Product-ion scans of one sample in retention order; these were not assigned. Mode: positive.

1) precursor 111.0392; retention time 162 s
[87.003 953]; [88.023 271]
[88.998 112]; [90.001 357]
[97.009 549]; [98.009 337]
[98.990 112]; [99.014 999]
[99.928 179]; [100.014 390]
[100.059 119]; [100.113 60]
[101.009 205]; [105.014 318]
[109.014 205]

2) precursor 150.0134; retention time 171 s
[78.911 46]; [94.902 293]
[98.962 312]; [108.074 541]
[108.989 312]; [109.095 458]
[116.970 394]; [118.962 257]
[120.937 46]; [123.079 229]
[123.094 266]; [128.025 339]
[129.976 348]; [131.109 275]
[132.004 578]; [133.022 550]
[146.088 284]; [150.012 999]

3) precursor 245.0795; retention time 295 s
[113.007 24]; [124.088 209]
[125.903 107]; [137.005 170]
[155.066 179]; [159.050 145]
[170.021 136]; [178.113 209]
[183.132 160]; [185.077 184]
[189.127 155]; [189.956 145]
[190.162 189]; [191.018 116]
[193.992 184]; [196.111 24]
[198.012 175]; [201.099 39]
[203.971 97]; [205.128 141]
[215.059 141]; [217.094 160]
[220.901 107]; [225.073 175]
[239.118 204]; [245.081 999]

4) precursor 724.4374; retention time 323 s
[247.094 57]; [263.201 88]
[276.061 83]; [303.103 55]
[307.152 79]; [307.871 101]
[307.972 112]; [309.145 101]
[310.241 37]; [337.140 66]
[344.806 53]; [355.195 92]
[366.854 99]; [388.981 57]
[426.824 50]; [437.193 999]
[438.191 481]; [439.195 116]
[439.224 57]; [440.054 42]
[442.075 92]; [451.109 66]
[453.977 44]; [455.219 48]
[456.119 66]; [458.006 40]
[458.964 136]; [460.034 86]
[466.050 66]; [494.068 70]
[516.156 61]; [533.111 42]
[550.307 81]; [579.808 50]
[594.915 50]; [667.027 59]

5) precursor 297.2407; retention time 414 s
[125.134 307]; [141.094 338]
[153.123 236]; [211.815 39]
[239.201 212]; [239.887 39]
[247.238 378]; [257.239 275]
[264.125 71]; [264.778 79]
[281.249 110]; [297.238 999]

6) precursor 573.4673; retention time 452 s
[85.102 836]; [122.068 836]
[159.113 604]; [182.092 813]
[186.117 720]; [211.072 999]
[229.070 976]; [278.107 767]
[286.984 581]; [300.974 581]
[321.264 743]; [364.223 767]
[377.201 697]; [399.264 976]
[407.314 813]; [439.887 534]
[465.350 813]; [489.126 581]
[495.320 534]; [496.329 674]
[510.053 767]; [512.359 836]
[513.665 929]; [540.482 859]
[543.268 558]; [551.287 558]
[555.394 697]; [556.350 627]
[563.356 743]; [563.960 488]
[564.399 511]; [565.359 627]
[570.300 581]; [570.410 697]
[570.813 859]; [571.417 859]

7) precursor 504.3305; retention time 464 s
[124.107 85]; [135.122 112]
[165.131 148]; [174.101 85]
[179.071 83]; [181.118 96]
[190.128 134]; [191.066 94]
[197.085 72]; [208.136 78]
[210.991 103]; [216.101 94]
[231.893 127]; [237.130 76]
[239.949 80]; [247.246 72]
[252.124 74]; [253.136 80]
[271.096 78]; [278.144 114]
[305.178 161]; [332.186 145]
[335.252 76]; [363.269 89]
[388.257 78]; [389.272 83]
[395.171 78]; [417.100 74]
[444.311 246]; [445.316 161]
[446.309 78]; [448.277 74]
[448.310 125]; [462.243 76]
[502.314 194]; [504.334 999]

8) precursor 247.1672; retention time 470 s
[107.061 39]; [107.964 70]
[124.087 999]; [125.089 102]
[126.092 68]; [139.112 53]
[139.131 60]; [148.085 108]
[156.993 52]; [165.114 65]
[165.159 71]; [166.180 26]
[189.116 57]; [205.131 89]
[206.135 117]; [238.049 31]
[238.224 28]; [247.167 489]

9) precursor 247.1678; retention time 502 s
[99.061 45]; [107.962 45]
[124.086 999]; [125.086 226]
[125.994 30]; [138.132 30]
[148.081 59]; [152.006 53]
[165.116 137]; [167.153 31]
[189.105 69]; [191.118 52]
[205.132 62]; [206.139 137]
[207.147 67]; [230.152 34]
[247.168 453]

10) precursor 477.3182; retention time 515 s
[85.104 92]; [107.047 56]
[111.111 56]; [122.015 65]
[135.041 70]; [153.057 179]
[154.061 64]; [155.069 108]
[155.143 70]; [162.135 46]
[171.018 46]; [171.066 244]
[183.035 49]; [190.125 72]
[223.126 51]; [234.135 97]
[237.127 65]; [244.852 61]
[252.127 87]; [254.152 65]
[284.010 51]; [363.189 49]
[365.187 87]; [366.191 56]
[377.298 59]; [379.301 67]
[384.758 54]; [391.314 52]
[418.303 103]; [419.301 57]
[420.444 57]; [422.215 77]
[447.253 49]; [475.359 74]
[475.401 88]; [477.317 999]

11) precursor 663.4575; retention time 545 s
[152.998 259]; [191.120 221]
[213.122 151]; [216.140 212]
[223.138 155]; [251.044 297]
[265.180 278]; [268.190 165]
[290.151 250]; [305.118 212]
[307.111 311]; [308.158 170]
[311.292 189]; [327.082 231]
[328.077 349]; [354.338 174]
[363.185 217]; [383.145 174]
[384.137 155]; [408.173 165]
[439.207 579]; [495.262 999]
[496.275 622]; [537.401 207]
[545.491 160]; [547.890 193]
[551.329 377]; [552.329 264]
[553.349 170]; [607.399 311]
[628.306 155]; [643.568 160]
[644.573 254]; [661.437 179]
[661.509 179]; [663.453 622]

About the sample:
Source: Porites lobata
Mass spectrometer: maXis
Sample: method: positive mode LC-MS, maXis
Study: Waiopae Positive LCMS profile
Repository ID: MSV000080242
